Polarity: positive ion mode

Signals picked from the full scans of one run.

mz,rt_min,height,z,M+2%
183.090,9.83,3.8e1,-,-
139.992,9.86,2.5e1,-,-
128.954,9.87,4.6e1,-,-
117.964,9.89,1.1e1,-,-
115.970,9.90,2.1e1,-,-
145.935,9.90,1.4e1,-,-
182.985,9.91,1.4e1,-,-
165.987,9.91,9.1e0,-,-
241.889,9.92,1.8e1,-,-
111.984,9.93,1.5e1,-,-
141.989,9.93,1.2e1,-,-
141.964,9.94,4.2e1,-,-
111.523,9.94,2.4e1,-,-
159.977,9.94,1.2e1,-,-
130.012,9.94,1.3e1,-,-
154.995,9.96,1.8e1,-,-
101.074,9.96,9.1e0,-,-
128.955,9.97,4.0e1,-,-
114.973,9.97,1.1e1,-,-
115.971,9.98,2.5e1,-,-
156.983,9.98,1.2e1,-,-
158.011,9.99,2.1e1,-,-
149.961,10.00,9.8e0,-,-
415.216,10.02,4.6e1,-,-
416.228,10.02,1.3e1,-,-
113.018,10.03,1.5e1,-,-
139.993,10.04,2.5e1,-,-
223.995,10.04,9.1e0,-,-
128.955,10.05,4.2e1,-,-
112.964,10.06,1.4e1,-,-
145.934,10.06,1.0e1,-,-
158.006,10.08,2.0e1,-,-
241.892,10.08,1.9e1,-,-
169.983,10.08,1.9e1,-,-
139.990,10.09,2.7e1,-,-
184.992,10.09,1.8e1,-,-
184.987,10.10,1.8e1,-,-
191.183,10.11,1.2e1,-,-
156.972,10.11,1.1e1,-,-
111.988,10.11,2.0e1,-,-
460.285,10.11,1.8e1,-,-
100.014,10.13,1.1e1,-,-
156.998,10.14,9.1e0,-,-
186.962,10.16,4.4e1,-,-
112.517,10.16,1.6e1,-,-
415.223,10.16,2.2e1,-,-
135.122,10.22,1.8e1,-,-
241.891,10.22,1.9e1,-,-
191.185,10.22,1.6e1,-,-
297.246,10.22,1.4e1,-,-
346.302,10.23,4.2e1,-,-
143.968,10.23,1.7e1,-,-
145.961,10.23,9.1e0,-,-
139.992,10.24,3.1e1,-,-
360.320,10.25,3.9e1,-,-
361.323,10.25,1.6e1,-,-
117.933,10.25,1.2e1,-,-
101.074,10.25,1.1e1,-,-
368.153,10.26,5.1e1,-,-
515.327,10.26,2.6e1,-,-
677.383,10.27,5.0e1,1,-
498.316,10.27,4.8e1,-,-
660.386,10.27,4.3e1,-,-
575.255,10.27,1.3e1,-,-
573.246,10.27,1.3e1,-,-
705.338,10.27,3.7e1,2,-
701.347,10.27,2.9e1,-,-
569.255,10.27,2.0e1,-,-
704.842,10.27,1.8e1,-,-
336.274,10.27,1.5e1,-,-
145.935,10.27,1.4e1,-,-
111.520,10.28,1.7e1,-,-
279.241,10.28,1.0e1,-,-
420.345,10.28,9.9e0,-,-
243.889,10.28,9.1e0,-,-
158.009,10.29,2.3e1,-,-
182.994,10.29,1.2e1,-,-
369.152,10.29,1.1e1,-,-
159.968,10.29,1.0e1,-,-
243.222,10.30,1.9e1,-,-
184.989,10.31,1.6e1,-,-
191.184,10.31,1.4e1,-,-
151.107,10.31,1.1e1,-,-
390.332,10.32,4.5e1,-,-
368.148,10.32,2.4e1,2,-
112.965,10.32,1.5e1,-,-
376.310,10.32,1.2e1,-,-
390.325,10.33,4.1e1,-,-
128.955,10.33,3.9e1,-,-
153.990,10.33,1.1e1,-,-
404.349,10.33,4.8e1,-,-
158.004,10.33,2.1e1,-,-
145.933,10.33,1.2e1,-,-
141.965,10.35,3.9e1,-,-
448.370,10.35,1.4e1,-,-
141.000,10.36,1.4e1,-,-
341.283,10.36,1.0e1,-,-
346.297,10.38,1.8e1,-,-
391.326,10.38,1.2e1,-,-
159.964,10.40,1.1e1,-,-
354.278,10.41,3.9e1,-,-
113.016,10.41,1.7e1,-,-
492.279,10.42,1.7e1,-,-
184.991,10.44,2.1e1,-,-
155.000,10.44,1.1e1,-,-
130.014,10.44,1.4e1,-,-
521.285,10.45,1.4e1,-,-
156.969,10.46,9.8e0,-,-
114.969,10.47,1.4e1,-,-
141.968,10.48,4.6e1,-,-
241.892,10.48,2.0e1,-,-
159.968,10.48,1.2e1,-,-
169.980,10.48,1.0e1,-,-
139.994,10.49,2.9e1,-,-
141.000,10.49,1.4e1,-,-
112.966,10.50,1.6e1,-,-
117.966,10.51,1.1e1,-,-
498.318,10.52,1.0e1,-,-
497.324,10.53,2.6e1,-,-
115.968,10.53,2.2e1,-,-
704.335,10.53,1.6e1,-,-
733.308,10.53,1.1e1,-,-
261.225,10.54,4.9e1,-,-
279.243,10.54,9.1e0,-,-
367.151,10.54,4.1e1,-,-
677.381,10.54,1.3e1,-,-
112.518,10.54,1.3e1,-,-
335.267,10.55,5.1e1,1,-
705.344,10.55,1.9e1,-,-
309.215,10.55,1.2e1,-,-
182.966,10.55,1.0e1,-,-
779.313,10.55,1.0e1,-,-
366.150,10.56,1.6e1,-,-
569.250,10.56,1.0e1,-,-
520.279,10.59,3.9e1,-,-
158.007,10.59,2.1e1,-,-
660.363,10.59,1.2e1,-,-
115.970,10.60,2.9e1,-,-
732.292,10.60,1.4e1,-,-
111.988,10.61,1.7e1,-,-
154.994,10.61,1.3e1,-,-
113.968,10.62,4.6e1,-,-
141.963,10.62,3.8e1,-,-
113.018,10.63,1.4e1,-,-
100.014,10.63,1.2e1,-,-
141.002,10.64,1.3e1,-,-
130.011,10.65,1.5e1,-,-
143.962,10.66,2.1e1,-,-
368.154,10.67,1.4e1,-,-
101.073,10.68,1.2e1,-,-
169.985,10.68,9.1e0,-,-
140.998,10.70,1.5e1,-,-
100.015,10.71,1.1e1,-,-
117.968,10.73,9.1e0,-,-
139.990,10.76,2.9e1,-,-
243.891,10.76,9.1e0,-,-
113.014,10.77,1.2e1,-,-
186.965,10.78,4.3e1,-,-
100.012,10.78,1.0e1,-,-
156.973,10.79,9.1e0,-,-
186.970,10.80,4.5e1,-,-
141.965,10.81,4.6e1,-,-
130.970,10.81,3.5e1,-,-
141.004,10.82,1.4e1,-,-
165.990,10.82,9.0e0,-,-
110.523,10.82,9.1e0,-,-
130.973,10.83,2.5e1,-,-
111.986,10.87,1.6e1,-,-
182.977,10.89,1.6e1,-,-
520.285,10.89,9.1e0,-,-
158.010,10.92,2.0e1,-,-
348.145,10.92,1.3e1,-,-
141.965,10.93,4.2e1,-,-
114.976,10.93,1.3e1,-,-
140.998,10.94,1.4e1,-,-
331.150,10.94,1.3e1,-,-
184.993,10.95,2.0e1,-,-
101.074,10.95,1.2e1,-,-
182.973,10.96,1.8e1,-,-
112.962,10.98,1.1e1,-,-
139.993,10.98,3.1e1,-,-
128.956,10.99,3.7e1,-,-
115.968,11.01,2.4e1,-,-
154.997,11.04,1.5e1,-,-
143.964,11.04,2.1e1,-,-
130.013,11.04,9.1e0,-,-
243.892,11.04,9.1e0,-,-
141.965,11.05,3.7e1,-,-
111.522,11.05,2.7e1,-,-
111.982,11.05,1.4e1,-,-
184.987,11.06,3.2e1,-,-
259.218,11.06,1.1e1,-,-
487.252,11.07,3.2e1,-,-
169.981,11.07,1.2e1,-,-
505.263,11.08,4.8e1,-,-
186.963,11.08,3.8e1,-,-
469.247,11.08,1.5e1,-,-
561.202,11.08,9.1e0,-,-
130.973,11.09,3.2e1,-,-
130.009,11.09,1.0e1,-,-
